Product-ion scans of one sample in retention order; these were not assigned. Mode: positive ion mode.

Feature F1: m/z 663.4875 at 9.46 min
ProductMz	Relative intensity
251.0601	0.41
327.0943	0.58
383.1613	0.48
439.2234	1.00
440.2302	0.19
495.2917	0.81
551.3542	0.22
607.4229	0.68
608.4223	0.23
663.4833	0.88

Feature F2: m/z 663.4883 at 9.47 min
ProductMz	Relative intensity
251.0612	0.18
327.0970	0.39
383.1638	0.53
439.2250	1.00
440.2274	0.32
495.2929	0.73
551.3542	0.28
607.4196	0.74
608.4309	0.30
663.4927	0.97

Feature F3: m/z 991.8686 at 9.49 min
ProductMz	Relative intensity
283.2820	0.10
284.2901	0.01
311.3123	1.00
312.3153	0.26
313.3187	0.01
443.3956	0.01

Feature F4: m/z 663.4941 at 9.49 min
ProductMz	Relative intensity
251.0619	0.21
327.0972	0.55
383.1631	0.39
439.2310	0.95
440.2324	0.21
495.2929	0.71
551.3563	0.36
607.4312	0.80
608.4238	0.28
663.4961	1.00

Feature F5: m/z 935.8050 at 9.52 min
ProductMz	Relative intensity
255.2508	0.19
256.2520	0.04
283.2834	1.00
284.2873	0.18
285.2879	0.02
311.3161	0.18
312.3184	0.03
327.3187	0.01
415.3701	0.02

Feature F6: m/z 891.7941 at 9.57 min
ProductMz	Relative intensity
89.0683	0.01
133.0971	0.01
255.2556	0.11
256.2578	0.02
283.2351	0.02
283.2891	1.00
284.2938	0.15
285.2979	0.03
311.3235	0.09
312.3283	0.02

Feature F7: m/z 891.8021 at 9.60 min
ProductMz	Relative intensity
255.2565	0.15
256.2619	0.02
283.2920	1.00
284.2946	0.15
285.2943	0.01
311.3249	0.12
312.3265	0.03
327.3192	0.03
415.3776	0.01

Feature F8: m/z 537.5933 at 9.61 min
ProductMz	Relative intensity
185.1489	0.05
221.1624	0.05
225.1785	0.05
281.3233	0.28
282.3099	1.00
283.3157	0.15
299.3364	0.46
300.3405	0.11
535.4731	0.05
537.5931	0.34

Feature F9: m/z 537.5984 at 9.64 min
ProductMz	Relative intensity
149.1441	0.05
184.1406	0.05
254.2740	0.09
281.3313	0.23
282.3127	1.00
283.3127	0.16
284.3128	0.06
299.3403	0.33
300.3378	0.11
537.5994	0.27

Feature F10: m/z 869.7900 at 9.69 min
ProductMz	Relative intensity
283.3043	0.03
284.3066	0.02
311.3430	0.01
613.5129	0.01
865.8356	0.01
866.7960	0.01
866.8337	0.01
867.8189	0.01
869.7898	1.00

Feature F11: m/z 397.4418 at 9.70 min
ProductMz	Relative intensity
95.0992	0.16
97.1165	0.23
105.0646	0.13
111.1305	0.12
115.0719	0.13
134.1229	0.15
136.1430	0.13
161.1599	0.50
273.2995	0.18
397.4414	1.00

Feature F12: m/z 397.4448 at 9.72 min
ProductMz	Relative intensity
85.1168	0.31
119.1028	0.21
121.1214	0.19
123.1394	0.21
135.1350	0.33
147.1404	0.20
161.1586	0.29
175.1826	0.20
257.2724	0.15
397.4475	1.00

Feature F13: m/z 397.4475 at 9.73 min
ProductMz	Relative intensity
81.0838	0.26
95.1000	0.14
99.1369	0.14
110.1294	0.12
135.1387	0.13
165.1906	0.21
175.1773	0.12
275.3170	0.21
316.3638	0.11
397.4422	1.00

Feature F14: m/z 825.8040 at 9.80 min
ProductMz	Relative intensity
283.3160	0.02
284.3268	0.01
569.5161	0.01
821.8667	0.01
822.8452	0.01
823.8040	0.01
825.8044	1.00

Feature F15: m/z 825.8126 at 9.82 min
ProductMz	Relative intensity
283.3211	0.02
284.3246	0.02
311.3625	0.01
312.3688	0.01
569.5078	0.01
821.8770	0.01
825.8111	1.00

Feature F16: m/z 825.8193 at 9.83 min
ProductMz	Relative intensity
92.8755	0.01
273.2314	0.01
283.3213	0.03
284.3175	0.01
285.3398	0.01
311.3602	0.01
821.8629	0.02
822.8799	0.01
823.8291	0.01
825.8171	1.00

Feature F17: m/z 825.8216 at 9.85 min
ProductMz	Relative intensity
283.3433	0.03
284.3332	0.03
311.3315	0.01
438.3620	0.01
543.5001	0.01
569.5448	0.01
733.4344	0.01
822.8094	0.02
823.8505	0.02
825.8254	1.00

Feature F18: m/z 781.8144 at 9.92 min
ProductMz	Relative intensity
283.3396	0.02
284.3414	0.01
292.3426	0.01
525.5110	0.01
526.5233	0.01
766.8422	0.01
779.7363	0.01
781.8146	1.00

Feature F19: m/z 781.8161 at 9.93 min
ProductMz	Relative intensity
282.3532	0.01
283.3326	0.02
284.3375	0.01
525.5175	0.01
604.7487	0.01
781.8160	1.00

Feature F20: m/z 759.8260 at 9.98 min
ProductMz	Relative intensity
255.2963	0.20
256.2986	0.03
283.3351	1.00
284.3386	0.18
311.3742	0.18
312.3766	0.05

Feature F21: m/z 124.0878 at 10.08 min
ProductMz	Relative intensity
107.0624	0.10
124.0877	1.00

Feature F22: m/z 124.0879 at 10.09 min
ProductMz	Relative intensity
83.0602	0.09
84.0549	0.07
96.9416	0.05
107.0666	0.07
124.0862	1.00

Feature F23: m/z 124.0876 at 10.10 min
ProductMz	Relative intensity
83.0596	0.03
124.0886	1.00

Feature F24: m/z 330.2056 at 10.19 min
ProductMz	Relative intensity
77.9234	0.18
124.0864	0.71
125.0908	0.15
165.1153	1.00
191.9956	0.15
207.1263	0.85
218.8309	0.18
227.1998	0.17
230.1404	0.67
330.2078	0.21

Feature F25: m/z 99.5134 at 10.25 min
ProductMz	Relative intensity
88.0034	0.20
92.9476	0.27
96.0086	0.22
97.0117	1.00

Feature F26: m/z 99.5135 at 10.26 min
ProductMz	Relative intensity
79.9983	0.03
84.0008	0.05
87.0076	0.03
88.0048	0.26
92.9493	0.03
96.0110	0.05
96.9492	0.03
97.0107	1.00
97.0963	0.02
98.0098	0.18

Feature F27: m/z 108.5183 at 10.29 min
ProductMz	Relative intensity
86.0070	0.41
87.0073	0.58
96.0113	1.00
97.0116	0.60
98.0149	0.19
100.0223	0.20
103.0187	0.21
106.0141	0.48
106.0326	0.20
107.0163	0.46

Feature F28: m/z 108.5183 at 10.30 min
ProductMz	Relative intensity
87.0054	0.50
95.0111	0.53
95.0331	0.20
95.9556	0.21
96.0101	1.00
97.0085	0.29
98.0118	0.21
104.0167	0.40
105.0151	0.26
106.0164	0.57

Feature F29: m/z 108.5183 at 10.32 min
ProductMz	Relative intensity
85.0084	0.25
87.0051	1.00
87.0685	0.31
95.0154	0.31
95.0335	0.26
96.0103	0.35
96.8787	0.20
99.9506	0.49
100.0237	0.19
106.0122	0.23

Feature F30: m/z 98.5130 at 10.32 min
ProductMz	Relative intensity
78.0001	0.11
84.0051	0.13
86.0077	0.30
87.0057	1.00
88.0070	0.13
88.0213	0.18
94.0210	0.05
95.0118	0.11
96.0098	0.65
97.0100	0.31

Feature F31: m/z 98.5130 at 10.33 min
ProductMz	Relative intensity
86.0075	0.19
87.0058	0.84
87.1215	0.09
88.0049	0.10
88.0232	0.11
90.9504	0.07
95.0141	0.25
96.0103	1.00
97.0101	0.43

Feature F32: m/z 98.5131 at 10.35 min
ProductMz	Relative intensity
79.0220	0.11
87.0050	0.59
88.0070	0.14
95.0123	0.16
96.0108	1.00
97.0129	0.15

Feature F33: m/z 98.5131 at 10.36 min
ProductMz	Relative intensity
86.0196	0.17
87.0052	0.86
88.0028	0.18
88.9992	0.16
89.9658	0.12
96.0119	1.00

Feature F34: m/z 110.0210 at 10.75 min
ProductMz	Relative intensity
86.0070	0.13
87.0044	1.00
95.0121	0.38
96.0118	0.78
105.0211	0.23
107.0198	0.16
110.0216	0.22

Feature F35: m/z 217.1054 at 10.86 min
ProductMz	Relative intensity
83.0867	0.09
130.0278	0.10
132.9988	0.09
151.9416	0.09
154.9941	0.09
158.9751	0.09
165.9806	0.09
173.0803	0.09
193.9566	0.12
217.1059	1.00

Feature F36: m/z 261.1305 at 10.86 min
ProductMz	Relative intensity
85.1030	0.83
90.9438	0.64
113.9658	0.55
144.0567	1.00
220.8775	0.81
224.0033	0.57
241.9195	0.77
255.9170	0.43

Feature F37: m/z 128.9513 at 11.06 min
ProductMz	Relative intensity
96.9605	0.19
128.9497	1.00

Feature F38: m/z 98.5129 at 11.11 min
ProductMz	Relative intensity
86.0083	0.08
86.9632	0.10
87.0055	1.00
90.9448	0.02
95.9251	0.07
96.0102	0.58

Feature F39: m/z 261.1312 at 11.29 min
ProductMz	Relative intensity
116.9661	0.17
143.8803	0.07
162.0780	0.11
214.9300	0.08
237.9437	0.22
254.9460	0.04
261.1325	1.00

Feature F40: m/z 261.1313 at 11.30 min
ProductMz	Relative intensity
93.0342	0.09
165.9063	0.11
168.9319	0.10
169.9538	0.14
176.0679	0.16
195.9677	0.04
201.0961	0.12
213.1139	0.08
253.9429	0.11
261.1314	1.00

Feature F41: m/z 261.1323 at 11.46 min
ProductMz	Relative intensity
194.0556	0.04
215.1665	0.10
261.1343	1.00

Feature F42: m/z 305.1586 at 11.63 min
ProductMz	Relative intensity
232.1494	0.17
249.1774	0.12
279.9376	0.16
285.2577	0.07
289.2473	0.06
303.1414	0.32
305.1578	1.00

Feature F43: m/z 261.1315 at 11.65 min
ProductMz	Relative intensity
209.8738	0.03
229.1515	0.05
244.1692	0.06
261.1301	1.00

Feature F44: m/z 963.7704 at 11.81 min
ProductMz	Relative intensity
264.2704	0.06
283.2641	1.00
284.2668	0.20
285.2676	0.04
311.2949	1.00
312.2969	0.20
371.3196	0.02
443.3794	0.01
618.6109	0.02
942.7357	0.02

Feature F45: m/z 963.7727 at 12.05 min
ProductMz	Relative intensity
264.2690	0.02
283.2633	1.00
284.2679	0.18
285.2704	0.02
311.2945	0.99
312.2979	0.18
313.3017	0.04
327.2935	0.02
415.3428	0.03
618.6162	0.02

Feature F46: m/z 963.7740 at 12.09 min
ProductMz	Relative intensity
264.2672	0.03
283.2639	0.94
284.2675	0.19
285.2696	0.02
311.2956	1.00
312.3002	0.20
313.3037	0.03
355.3231	0.02
415.3425	0.02
618.6234	0.02

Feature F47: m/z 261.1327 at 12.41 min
ProductMz	Relative intensity
197.9295	0.12
227.8933	0.19
236.8795	0.09
237.9510	0.15
254.8823	0.11
259.1166	0.08
261.1309	1.00

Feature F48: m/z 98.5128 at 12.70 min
ProductMz	Relative intensity
86.0081	0.15
87.0047	1.00
88.9542	0.08
95.0122	0.11
95.1061	0.05
96.0106	0.60

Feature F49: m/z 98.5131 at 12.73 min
ProductMz	Relative intensity
87.0074	0.27
90.9482	0.09
95.0129	0.29
96.0105	1.00

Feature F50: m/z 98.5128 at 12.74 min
ProductMz	Relative intensity
78.0014	0.06
86.0080	0.07
87.0036	0.52
90.9497	0.05
95.0169	0.08
96.0096	1.00

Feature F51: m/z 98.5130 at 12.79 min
ProductMz	Relative intensity
87.0055	1.00
88.0029	0.04
89.0039	0.11
90.9488	0.10
94.0304	0.11
95.0152	0.17
96.0105	0.70
97.0091	0.20

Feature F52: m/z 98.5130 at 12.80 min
ProductMz	Relative intensity
77.9999	0.15
86.0064	0.12
87.0048	0.88
95.0125	0.21
95.9618	0.08
96.0100	1.00
96.0353	0.12
97.0110	0.61

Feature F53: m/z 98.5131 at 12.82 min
ProductMz	Relative intensity
87.0057	0.78
87.0608	0.14
88.0052	0.12
92.9481	0.07
94.9988	0.10
95.0129	0.28
96.0111	1.00
97.0114	0.23

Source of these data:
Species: Homo sapiens
Mass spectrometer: maXis
Preparation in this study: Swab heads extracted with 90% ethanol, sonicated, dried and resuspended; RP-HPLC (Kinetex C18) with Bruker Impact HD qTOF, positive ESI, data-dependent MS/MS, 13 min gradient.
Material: feces (swab extract)
Extract: 90% ethanol
Method: RP C18 LC-MS/MS positive, maXis qTOF
Study: AMG 500 antibiotics 09222016
